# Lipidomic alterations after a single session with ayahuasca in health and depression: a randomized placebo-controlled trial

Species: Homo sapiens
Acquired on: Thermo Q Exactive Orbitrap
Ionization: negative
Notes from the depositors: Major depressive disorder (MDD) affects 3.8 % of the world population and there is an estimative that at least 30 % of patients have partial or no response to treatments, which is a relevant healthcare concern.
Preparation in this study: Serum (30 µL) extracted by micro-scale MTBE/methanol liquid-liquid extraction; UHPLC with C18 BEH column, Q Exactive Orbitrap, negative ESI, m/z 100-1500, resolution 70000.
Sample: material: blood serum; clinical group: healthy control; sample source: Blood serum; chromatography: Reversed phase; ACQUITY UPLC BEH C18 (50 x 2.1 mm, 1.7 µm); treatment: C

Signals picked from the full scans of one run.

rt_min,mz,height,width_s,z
5.63,406.9360,7.0e4,32,-
5.63,375.1661,7.0e4,4,-
5.63,415.2331,6.9e4,6,-
5.65,270.2522,1.1e5,13,-
5.65,547.3106,1.0e5,15,-
5.65,157.0505,9.6e4,131,-
5.65,231.0871,7.0e4,18,-
5.66,257.1394,1.2e5,15,-
5.66,290.9056,8.1e4,14,-
5.66,122.0248,6.4e4,9,-
5.67,218.9631,8.1e4,8,-
5.67,334.9923,7.3e4,9,-
5.67,225.1132,7.2e4,4,-
5.67,316.9250,6.3e4,10,-
5.67,269.1756,6.2e4,3,-
5.68,401.2179,8.9e4,119,-
5.68,543.2296,7.7e4,12,-
5.68,347.8782,7.4e4,11,-
5.68,376.9434,6.5e4,12,-
5.69,300.2624,7.6e4,12,-
5.69,253.1443,7.6e4,9,-
5.71,211.9313,8.8e4,17,-
5.71,279.0391,6.7e4,6,-
5.72,285.2073,9.1e4,28,-
5.72,251.1482,7.4e4,20,-
5.72,301.0777,6.7e4,12,-
5.72,182.9884,6.6e4,5,-
5.73,146.9717,1.5e5,23,-
5.73,216.9164,1.4e5,12,-
5.73,213.1134,9.4e4,27,-
5.73,216.9854,7.9e4,23,-
5.73,431.2283,7.2e4,19,-
5.74,186.1135,1.2e5,194,-
5.74,149.0606,8.7e4,57,-
5.74,226.1453,7.2e4,5,-
5.74,569.2222,7.0e4,10,-
5.75,231.0872,8.1e4,12,-
5.75,517.0032,7.7e4,12,-
5.77,241.1808,9.5e4,31,-
5.77,372.8654,8.6e4,30,-
